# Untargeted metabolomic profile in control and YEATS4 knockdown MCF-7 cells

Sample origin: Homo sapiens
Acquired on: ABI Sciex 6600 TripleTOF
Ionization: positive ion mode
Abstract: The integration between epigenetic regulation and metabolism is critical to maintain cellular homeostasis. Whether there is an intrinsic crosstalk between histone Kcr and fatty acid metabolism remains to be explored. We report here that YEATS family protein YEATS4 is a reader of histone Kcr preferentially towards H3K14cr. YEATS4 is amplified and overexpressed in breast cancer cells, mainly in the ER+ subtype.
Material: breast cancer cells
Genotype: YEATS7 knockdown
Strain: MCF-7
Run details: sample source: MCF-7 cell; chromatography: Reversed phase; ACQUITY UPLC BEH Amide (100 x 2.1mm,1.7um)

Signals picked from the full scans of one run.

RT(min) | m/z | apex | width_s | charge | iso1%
2.15 | 184.080 | 2.6e3 | 8 | - | -
2.15 | 177.108 | 2.2e3 | 5 | - | -
2.15 | 160.080 | 2.1e3 | 5 | - | -
2.15 | 597.510 | 2.1e3 | 3 | 1 | 56
2.15 | 765.069 | 1.5e3 | 4 | 1 | 32
2.15 | 764.062 | 1.3e3 | 3 | - | -
2.16 | 736.523 | 1.1e4 | 4 | 1 | 50
2.16 | 730.333 | 3.6e3 | 6 | - | -
2.16 | 728.322 | 3.5e3 | 6 | 1 | 39
2.16 | 320.307 | 2.2e3 | 4 | 1 | 35
2.16 | 200.244 | 1.8e3 | 4 | - | -
2.16 | 384.759 | 1.6e3 | 4 | - | -
2.16 | 385.765 | 1.5e3 | 4 | - | -
2.16 | 652.439 | 1.4e3 | 6 | - | -
2.17 | 770.541 | 7.5e3 | 4 | 1 | 55
2.17 | 743.572 | 5.9e3 | 3 | - | -
2.17 | 650.465 | 3.8e3 | 8 | - | -
2.17 | 751.054 | 3.0e3 | 3 | 1 | 44
2.17 | 1116.845 | 2.4e3 | 3 | - | -
2.17 | 316.296 | 1.8e3 | 8 | - | -
2.17 | 801.572 | 1.5e3 | 4 | - | -
2.17 | 754.061 | 1.3e3 | 3 | - | -
2.18 | 741.555 | 6.9e3 | 6 | - | -
2.18 | 649.453 | 2.9e3 | 6 | - | -
2.18 | 298.359 | 2.3e3 | 12 | 1 | 33
2.18 | 738.049 | 1.7e3 | 4 | - | -
2.18 | 685.234 | 1.5e3 | 7 | - | -
2.19 | 371.754 | 2.3e3 | 4 | - | -
2.19 | 603.559 | 1.9e3 | 4 | - | -
2.19 | 724.030 | 1.5e3 | 3 | - | -
2.20 | 742.509 | 1.2e4 | 3 | 1 | 51
2.20 | 211.126 | 1.0e4 | 6 | 1 | 18
2.20 | 722.563 | 5.5e3 | 6 | 1 | 45
2.20 | 575.525 | 4.4e3 | 4 | 1 | 35
2.20 | 724.524 | 3.8e3 | 4 | 1 | 52
2.20 | 256.308 | 2.5e3 | 13 | - | -
2.20 | 264.098 | 2.4e3 | 9 | - | -
2.20 | 811.516 | 2.4e3 | 4 | 1 | 54
2.20 | 651.466 | 2.3e3 | 8 | - | -
2.20 | 221.101 | 2.1e3 | 7 | - | -
2.20 | 758.253 | 1.9e3 | 4 | - | -
2.20 | 284.344 | 1.7e3 | 4 | - | -
2.20 | 686.501 | 1.6e3 | 4 | 1 | 38
2.20 | 329.018 | 1.6e3 | 41 | - | -
2.20 | 818.623 | 1.5e3 | 4 | - | -
2.20 | 824.618 | 1.3e3 | 4 | 1 | 62
2.20 | 532.456 | 1.3e3 | 8 | - | -
2.20 | 685.231 | 1.3e3 | 36 | - | -
2.21 | 714.534 | 1.1e4 | 4 | 1 | 56
2.21 | 712.517 | 5.6e3 | 5 | 1 | 40
2.21 | 648.450 | 3.9e3 | 8 | - | -
2.21 | 146.064 | 3.1e3 | 18 | - | -
2.21 | 118.068 | 2.7e3 | 6 | - | -
2.21 | 391.299 | 1.8e3 | 55 | - | -
2.21 | 549.509 | 1.7e3 | 6 | 1 | 38
2.21 | 329.232 | 1.4e3 | 4 | - | -
2.22 | 698.503 | 4.5e3 | 4 | - | -
2.22 | 710.507 | 4.2e3 | 4 | 1 | 52
2.22 | 385.289 | 3.1e3 | 3 | 1 | 40
2.22 | 622.433 | 2.3e3 | 9 | 1 | 50
2.23 | 130.069 | 1.3e4 | 36 | - | -
2.23 | 111.058 | 1.2e4 | 39 | - | -
2.23 | 664.517 | 6.3e3 | 4 | 1 | 36
2.23 | 132.084 | 5.7e3 | 7 | 1 | 11
2.23 | 186.228 | 5.5e3 | 4 | 1 | 15
2.23 | 547.491 | 3.6e3 | 3 | 1 | 44
2.23 | 790.592 | 3.4e3 | 3 | 1 | 45
2.23 | 510.470 | 3.0e3 | 7 | 1 | 40
2.23 | 290.279 | 2.9e3 | 14 | - | -
2.23 | 674.504 | 2.4e3 | 5 | - | -
2.23 | 309.140 | 1.9e3 | 8 | - | -
2.23 | 204.093 | 1.6e3 | 5 | - | -
2.23 | 147.085 | 1.4e3 | 21 | - | -
2.25 | 298.108 | 5.8e3 | 16 | 1 | 17
2.25 | 328.224 | 4.6e3 | 9 | 1 | 20
2.25 | 310.213 | 3.1e3 | 19 | 1 | 25
2.25 | 158.065 | 2.9e3 | 16 | - | -
2.25 | 83.012 | 2.3e3 | 3 | - | -
2.25 | 530.441 | 2.2e3 | 5 | 1 | 45
2.25 | 206.097 | 1.6e3 | 38 | - | -
2.25 | 180.094 | 1.5e3 | 6 | - | -
2.25 | 672.484 | 1.5e3 | 3 | - | -
2.25 | 612.210 | 1.4e3 | 3 | - | -
2.26 | 650.502 | 1.1e4 | 3 | 1 | 41
2.26 | 662.501 | 6.1e3 | 3 | 1 | 40
2.26 | 235.128 | 3.4e3 | 5 | - | -
2.26 | 764.572 | 3.2e3 | 2 | - | -
2.26 | 371.332 | 2.2e3 | 11 | - | -
2.26 | 247.102 | 1.6e3 | 18 | - | -
2.26 | 273.100 | 1.4e3 | 6 | - | -
2.26 | 802.630 | 1.3e3 | 6 | - | -
2.27 | 244.273 | 8.7e3 | 3 | 1 | 16
2.27 | 157.081 | 3.4e3 | 20 | - | -
2.27 | 236.086 | 2.4e3 | 10 | - | -
2.27 | 504.422 | 2.1e3 | 7 | 1 | 39
2.27 | 798.596 | 1.5e3 | 9 | 1 | 59
2.27 | 166.091 | 1.4e3 | 8 | - | -
2.27 | 475.300 | 1.4e3 | 4 | - | -
2.27 | 267.101 | 1.3e3 | 16 | - | -
2.28 | 124.090 | 8.8e3 | 13 | - | -
2.28 | 533.304 | 6.5e3 | 4 | 1 | 24
2.28 | 511.322 | 5.6e3 | 4 | - | -
2.28 | 81.047 | 4.9e3 | 33 | - | -
2.28 | 482.440 | 2.5e3 | 6 | 1 | 27
2.28 | 127.054 | 2.4e3 | 6 | - | -
2.28 | 493.310 | 2.3e3 | 4 | 1 | 31
2.28 | 98.073 | 2.0e3 | 15 | - | -
2.28 | 101.074 | 2.0e3 | 5 | - | -
2.28 | 131.072 | 1.5e3 | 16 | - | -
2.28 | 549.276 | 1.4e3 | 4 | - | -
2.29 | 218.100 | 7.5e3 | 18 | - | -
2.29 | 502.409 | 6.3e3 | 7 | 1 | 35
2.29 | 208.053 | 3.8e3 | 7 | - | -
2.29 | 82.055 | 3.0e3 | 16 | - | -
2.29 | 281.110 | 1.7e3 | 14 | - | -
2.29 | 221.099 | 1.6e3 | 18 | - | -
2.29 | 284.305 | 1.4e3 | 3 | - | -
2.30 | 318.313 | 1.2e4 | 4 | 1 | 22
2.30 | 776.612 | 6.6e3 | 4 | 1 | 39
2.30 | 774.598 | 3.3e3 | 4 | 1 | 45
2.30 | 550.372 | 2.0e3 | 7 | 1 | 31
2.30 | 337.286 | 1.4e3 | 4 | - | -
2.32 | 137.050 | 9.1e3 | 4 | 1 | 7
2.32 | 305.097 | 3.3e3 | 5 | 1 | 17
2.32 | 313.285 | 3.1e3 | 4 | - | -
2.32 | 321.071 | 1.5e3 | 5 | - | -
2.33 | 472.360 | 2.8e3 | 5 | 1 | 32
2.33 | 257.268 | 1.9e3 | 4 | - | -
2.33 | 807.669 | 1.5e3 | 13 | - | -
2.33 | 770.556 | 1.4e3 | 3 | - | -
2.33 | 283.115 | 1.4e3 | 6 | - | -
2.34 | 748.580 | 8.2e3 | 4 | 1 | 43
2.34 | 454.406 | 7.5e3 | 5 | 1 | 26
2.34 | 311.270 | 4.6e3 | 3 | - | -
2.34 | 676.481 | 3.6e3 | 4 | 1 | 36
2.34 | 505.273 | 1.8e3 | 3 | - | -
2.35 | 359.249 | 5.1e3 | 3 | 1 | 24
2.35 | 186.228 | 4.2e3 | 3 | - | -
2.35 | 237.205 | 2.6e3 | 22 | - | -
2.35 | 524.355 | 2.5e3 | 5 | 1 | 29
2.35 | 557.308 | 2.2e3 | 4 | - | -
2.35 | 579.292 | 1.8e3 | 3 | - | -
2.35 | 440.390 | 1.7e3 | 5 | 1 | 32
2.37 | 175.092 | 6.6e3 | 19 | - | -
2.37 | 650.465 | 6.1e3 | 4 | 1 | 32
2.37 | 167.087 | 5.2e3 | 29 | - | -
2.37 | 448.360 | 5.0e3 | 5 | 1 | 32
2.37 | 369.174 | 3.9e3 | 4 | 1 | 20
2.37 | 132.048 | 3.0e3 | 8 | - | -
2.37 | 539.299 | 2.2e3 | 4 | - | -
2.37 | 450.374 | 2.2e3 | 7 | 1 | 34
2.37 | 239.098 | 2.2e3 | 17 | 1 | 12
2.37 | 212.172 | 2.1e3 | 8 | - | -
2.37 | 210.192 | 2.0e3 | 6 | - | -
2.37 | 113.049 | 1.7e3 | 17 | - | -
2.37 | 314.189 | 1.7e3 | 4 | - | -
2.37 | 375.184 | 1.4e3 | 4 | - | -
2.38 | 464.403 | 2.3e3 | 10 | 1 | 26
2.38 | 522.340 | 1.5e3 | 4 | 1 | 41
2.39 | 452.239 | 3.2e3 | 3 | 1 | 28
2.39 | 722.563 | 2.7e3 | 5 | 1 | 48
2.39 | 474.221 | 1.9e3 | 3 | - | -
2.39 | 265.013 | 1.6e3 | 19 | - | -
2.39 | 202.223 | 1.3e3 | 3 | - | -
2.40 | 833.688 | 3.0e3 | 6 | - | -
2.40 | 284.109 | 2.9e3 | 15 | - | -
2.40 | 805.654 | 1.7e3 | 6 | 1 | 54
2.40 | 250.996 | 1.7e3 | 16 | - | -
2.40 | 138.059 | 1.4e3 | 4 | - | -
2.42 | 414.374 | 8.5e3 | 5 | 1 | 23
2.42 | 529.379 | 7.7e3 | 5 | - | -
2.42 | 193.115 | 4.3e3 | 6 | - | -
2.42 | 493.312 | 4.3e3 | 4 | 1 | 29
2.42 | 511.324 | 3.9e3 | 3 | - | -
2.42 | 533.306 | 3.8e3 | 4 | 1 | 26
2.42 | 475.300 | 3.0e3 | 2 | - | -
2.42 | 339.302 | 2.8e3 | 4 | - | -
2.42 | 412.358 | 2.6e3 | 7 | 1 | 32
2.42 | 301.152 | 1.8e3 | 20 | - | -
2.42 | 510.471 | 1.8e3 | 3 | - | -
2.42 | 490.420 | 1.4e3 | 5 | 1 | 34
2.43 | 145.080 | 7.9e3 | 21 | - | -
2.43 | 343.309 | 4.5e3 | 5 | 1 | 21
2.43 | 424.358 | 3.4e3 | 5 | 1 | 31
2.44 | 504.424 | 1.8e3 | 3 | - | -
2.46 | 482.439 | 2.5e3 | 3 | - | -
2.46 | 501.347 | 1.9e3 | 7 | - | -
2.47 | 386.057 | 5.7e3 | 7 | - | -
2.47 | 502.409 | 4.9e3 | 4 | - | -
2.47 | 110.074 | 4.7e3 | 6 | - | -
2.47 | 521.117 | 2.6e3 | 7 | - | -
2.47 | 169.139 | 2.3e3 | 23 | - | -
2.48 | 166.077 | 8.1e3 | 4 | - | -
2.48 | 170.098 | 6.4e3 | 9 | 1 | 14
2.48 | 387.344 | 2.8e3 | 4 | - | -
2.48 | 328.225 | 2.8e3 | 3 | - | -
2.48 | 192.107 | 2.2e3 | 5 | - | -
2.48 | 472.360 | 1.9e3 | 3 | - | -
2.48 | 463.389 | 1.5e3 | 7 | - | -
2.48 | 550.374 | 1.4e3 | 3 | - | -
2.49 | 98.978 | 6.0e3 | 18 | - | -
2.49 | 454.407 | 5.5e3 | 3 | 1 | 34
2.49 | 475.345 | 1.6e3 | 6 | - | -
2.49 | 460.372 | 1.5e3 | 5 | - | -
2.49 | 798.544 | 1.5e3 | 8 | - | -
2.49 | 531.387 | 1.5e3 | 3 | - | -
2.50 | 158.049 | 7.0e3 | 4 | - | -
2.50 | 386.341 | 5.9e3 | 7 | - | -
2.50 | 94.042 | 4.3e3 | 6 | - | -
2.50 | 371.330 | 2.7e3 | 13 | - | -
2.50 | 282.083 | 1.6e3 | 6 | - | -
2.50 | 102.935 | 1.4e3 | 41 | - | -
2.51 | 135.655 | 1.0e4 | 5 | - | -
2.51 | 92.027 | 4.5e3 | 4 | - | -
2.51 | 140.006 | 3.8e3 | 4 | - | -
2.51 | 729.625 | 2.3e3 | 6 | - | -
2.51 | 450.376 | 2.1e3 | 5 | - | -
2.51 | 536.430 | 2.1e3 | 11 | 1 | 54
2.51 | 612.210 | 2.0e3 | 7 | - | -
2.51 | 524.354 | 1.9e3 | 4 | - | -
2.51 | 126.071 | 1.3e3 | 6 | - | -
2.52 | 271.126 | 4.3e3 | 6 | - | -
2.52 | 448.369 | 4.1e3 | 6 | - | -
2.52 | 729.621 | 2.7e3 | 5 | - | -
2.52 | 345.147 | 2.4e3 | 6 | - | -
2.52 | 132.048 | 2.2e3 | 5 | - | -
2.52 | 394.323 | 1.5e3 | 8 | - | -
2.52 | 118.089 | 1.4e3 | 8 | - | -
2.53 | 279.167 | 5.3e3 | 4 | - | -
2.53 | 458.353 | 4.8e3 | 4 | 1 | 48
2.53 | 453.362 | 3.9e3 | 6 | - | -
2.53 | 699.569 | 3.3e3 | 4 | - | -
2.53 | 393.307 | 2.6e3 | 6 | - | -
2.53 | 753.555 | 2.1e3 | 4 | - | -
2.53 | 512.334 | 1.7e3 | 3 | 1 | 50
2.53 | 290.281 | 1.6e3 | 4 | - | -
2.53 | 208.055 | 1.4e3 | 4 | - | -
2.53 | 768.584 | 1.3e3 | 5 | - | -
2.54 | 530.378 | 7.0e3 | 3 | - | -
2.54 | 585.076 | 3.3e3 | 4 | 1 | 38
2.54 | 755.572 | 3.2e3 | 3 | - | -
2.54 | 430.322 | 3.2e3 | 4 | - | -
2.54 | 739.543 | 2.8e3 | 4 | - | -
2.54 | 354.204 | 2.6e3 | 4 | - | -
2.54 | 528.366 | 2.4e3 | 4 | - | -
2.54 | 325.028 | 2.4e3 | 6 | - | -
2.54 | 224.075 | 1.5e3 | 7 | - | -
2.54 | 751.608 | 1.5e3 | 5 | - | -
2.54 | 855.670 | 1.4e3 | 3 | - | -
2.54 | 444.341 | 1.3e3 | 3 | - | -
2.55 | 414.373 | 9.1e3 | 3 | 1 | 33
2.55 | 343.310 | 7.0e3 | 3 | - | -
2.55 | 527.115 | 6.8e3 | 4 | 1 | 23
2.55 | 432.340 | 6.1e3 | 5 | 1 | 33
2.55 | 697.557 | 6.0e3 | 4 | 1 | 29
2.55 | 392.309 | 4.9e3 | 6 | - | -
2.55 | 563.091 | 4.2e3 | 4 | 1 | 23
2.55 | 741.559 | 4.0e3 | 4 | 1 | 50
2.55 | 771.197 | 3.8e3 | 4 | 1 | 26
2.55 | 83.012 | 3.8e3 | 81 | - | -
2.55 | 370.311 | 3.7e3 | 8 | - | -
2.55 | 369.175 | 3.7e3 | 4 | - | -
2.55 | 297.149 | 3.0e3 | 7 | - | -
2.55 | 240.241 | 2.6e3 | 3 | - | -
2.55 | 334.216 | 2.4e3 | 6 | - | -
2.55 | 711.573 | 2.3e3 | 4 | 1 | 57
2.55 | 321.008 | 2.3e3 | 4 | - | -
2.55 | 327.026 | 1.9e3 | 5 | - | -
2.55 | 280.175 | 1.9e3 | 6 | - | -
2.55 | 220.115 | 1.9e3 | 25 | - | -
2.56 | 422.357 | 1.2e4 | 4 | 1 | 29
2.56 | 506.381 | 1.2e4 | 4 | 1 | 39
2.56 | 432.343 | 6.6e3 | 5 | 1 | 31
2.56 | 267.068 | 5.7e3 | 5 | - | -
2.56 | 370.307 | 5.1e3 | 4 | - | -
2.56 | 319.013 | 5.0e3 | 6 | - | -
2.56 | 533.132 | 3.9e3 | 4 | 1 | 24
2.56 | 289.053 | 3.4e3 | 4 | - | -
2.56 | 420.341 | 3.3e3 | 6 | 1 | 30
2.56 | 678.533 | 3.2e3 | 4 | - | -
2.56 | 412.358 | 3.2e3 | 4 | 1 | 36
2.56 | 328.226 | 3.2e3 | 3 | - | -
2.56 | 834.691 | 2.7e3 | 3 | 1 | 77
2.56 | 376.973 | 1.9e3 | 5 | - | -
2.56 | 807.670 | 1.7e3 | 3 | - | -
2.56 | 220.118 | 1.6e3 | 9 | - | -
2.56 | 684.233 | 1.6e3 | 18 | - | -
2.56 | 509.108 | 1.5e3 | 8 | - | -
2.56 | 578.446 | 1.4e3 | 3 | - | -
2.56 | 717.621 | 1.3e3 | 6 | - | -
2.56 | 594.402 | 1.3e3 | 8 | - | -
2.57 | 689.587 | 1.0e4 | 4 | 1 | 49
2.57 | 317.202 | 6.4e3 | 5 | - | -
2.57 | 494.381 | 6.0e3 | 5 | 1 | 30
2.57 | 598.411 | 4.8e3 | 4 | 1 | 38
2.57 | 690.589 | 4.7e3 | 4 | 1 | 30
2.57 | 250.998 | 4.0e3 | 6 | - | -
2.57 | 805.658 | 3.6e3 | 4 | - | -
2.57 | 833.693 | 3.0e3 | 5 | - | -
2.57 | 687.572 | 2.7e3 | 4 | 1 | 45
2.57 | 497.151 | 2.4e3 | 3 | - | -
2.57 | 70.030 | 2.3e3 | 3 | - | -
2.57 | 761.615 | 2.3e3 | 6 | 1 | 36
2.57 | 519.138 | 1.7e3 | 4 | - | -
2.57 | 811.703 | 1.6e3 | 4 | - | -
2.57 | 404.975 | 1.6e3 | 6 | - | -
2.57 | 347.014 | 1.6e3 | 3 | - | -
2.57 | 139.128 | 1.5e3 | 5 | - | -
2.57 | 184.081 | 1.3e3 | 6 | - | -
2.58 | 133.053 | 4.9e3 | 4 | - | -
2.58 | 487.123 | 4.8e3 | 4 | - | -
2.58 | 366.292 | 4.4e3 | 4 | 1 | 23
2.58 | 96.011 | 3.3e3 | 4 | - | -
2.58 | 371.048 | 1.5e3 | 4 | - | -
2.58 | 265.013 | 1.4e3 | 4 | - | -
2.59 | 673.556 | 9.3e3 | 3 | 1 | 38
2.59 | 257.122 | 9.0e3 | 4 | - | -
2.59 | 462.389 | 7.9e3 | 4 | 1 | 28
2.59 | 634.507 | 2.6e3 | 4 | 1 | 40
2.59 | 632.491 | 2.5e3 | 5 | 1 | 47
2.59 | 654.475 | 2.0e3 | 8 | 1 | 61
2.59 | 661.557 | 1.9e3 | 4 | - | -
2.59 | 656.490 | 1.6e3 | 4 | 1 | 60
2.59 | 102.130 | 1.6e3 | 8 | - | -
2.59 | 630.475 | 1.5e3 | 4 | 1 | 34
2.61 | 568.363 | 7.0e3 | 3 | 1 | 30
2.61 | 298.108 | 3.9e3 | 8 | - | -
2.61 | 626.442 | 3.3e3 | 3 | - | -
2.61 | 570.376 | 2.5e3 | 5 | 1 | 40
2.61 | 406.324 | 2.1e3 | 5 | 1 | 33
2.61 | 450.386 | 1.8e3 | 3 | - | -
2.61 | 647.540 | 1.4e3 | 4 | - | -
2.62 | 448.374 | 2.5e3 | 5 | - | -
2.62 | 173.078 | 1.3e3 | 11 | - | -
2.63 | 272.111 | 8.5e3 | 3 | - | -
2.63 | 376.272 | 1.8e3 | 10 | - | -
2.64 | 94.043 | 7.1e3 | 6 | - | -
2.64 | 196.187 | 3.8e3 | 3 | - | -
2.64 | 536.188 | 3.3e3 | 18 | - | -
2.64 | 566.349 | 3.2e3 | 3 | - | -
2.64 | 606.473 | 2.9e3 | 7 | - | -
2.64 | 629.462 | 2.6e3 | 7 | - | -
2.64 | 607.477 | 2.0e3 | 5 | - | -
2.64 | 210.977 | 1.6e3 | 5 | - | -
2.65 | 181.015 | 9.1e3 | 4 | 1 | 9
2.65 | 136.638 | 9.1e3 | 5 | - | -
2.65 | 120.023 | 8.1e3 | 6 | - | -
2.65 | 227.133 | 6.4e3 | 4 | - | -
2.65 | 344.291 | 6.1e3 | 3 | - | -
2.65 | 456.339 | 3.9e3 | 3 | - | -
2.65 | 628.457 | 3.4e3 | 7 | - | -
2.65 | 546.378 | 2.9e3 | 4 | - | -
2.65 | 347.022 | 2.7e3 | 3 | - | -
2.65 | 196.991 | 2.4e3 | 4 | - | -
2.65 | 317.060 | 2.3e3 | 4 | - | -
2.65 | 488.329 | 1.6e3 | 4 | - | -
2.65 | 539.186 | 1.6e3 | 3 | - | -
2.65 | 729.618 | 1.4e3 | 6 | - | -
2.66 | 422.356 | 5.4e3 | 4 | - | -
2.66 | 626.438 | 4.5e3 | 4 | - | -
2.66 | 392.307 | 2.8e3 | 4 | - | -
2.66 | 611.211 | 1.7e3 | 13 | - | -
2.66 | 648.428 | 1.6e3 | 4 | - | -
2.66 | 477.193 | 1.6e3 | 6 | - | -
2.66 | 759.254 | 1.4e3 | 7 | - | -
2.67 | 725.584 | 6.9e3 | 2 | 1 | 49
2.67 | 238.116 | 5.5e3 | 2 | - | -
2.67 | 560.335 | 4.8e3 | 4 | 1 | 33
2.67 | 723.574 | 4.4e3 | 2 | 1 | 48
2.67 | 542.347 | 4.3e3 | 3 | 1 | 28
2.67 | 600.423 | 4.2e3 | 4 | 1 | 48
2.67 | 627.447 | 3.3e3 | 4 | - | -
2.67 | 741.564 | 2.9e3 | 4 | - | -
2.67 | 101.062 | 2.0e3 | 2 | - | -
2.67 | 242.066 | 2.0e3 | 4 | - | -
2.67 | 290.096 | 1.6e3 | 6 | - | -
2.67 | 718.580 | 1.6e3 | 5 | - | -
2.67 | 216.995 | 1.6e3 | 4 | - | -
2.67 | 474.315 | 1.6e3 | 2 | - | -
2.67 | 358.308 | 1.6e3 | 3 | - | -
2.68 | 86.073 | 5.8e3 | 4 | - | -
2.68 | 690.587 | 2.0e3 | 5 | - | -
2.68 | 247.102 | 1.5e3 | 16 | - | -
2.69 | 317.201 | 6.0e3 | 4 | - | -
2.69 | 279.170 | 5.9e3 | 21 | - | -
2.69 | 265.114 | 2.5e3 | 6 | - | -
2.69 | 620.394 | 1.9e3 | 3 | - | -
2.70 | 518.344 | 2.7e3 | 6 | - | -
2.70 | 673.553 | 2.3e3 | 3 | - | -
2.70 | 311.125 | 2.1e3 | 5 | - | -
2.70 | 564.424 | 1.6e3 | 8 | 1 | 43
2.71 | 267.118 | 9.8e3 | 4 | - | -
2.71 | 312.125 | 7.2e3 | 6 | - | -
2.71 | 478.347 | 2.8e3 | 4 | - | -
2.71 | 263.105 | 2.6e3 | 7 | - | -
2.71 | 646.192 | 2.5e3 | 4 | - | -
2.71 | 673.562 | 2.5e3 | 6 | - | -
2.71 | 450.072 | 2.4e3 | 8 | - | -
2.71 | 366.290 | 2.1e3 | 3 | - | -
2.71 | 419.334 | 2.0e3 | 3 | - | -
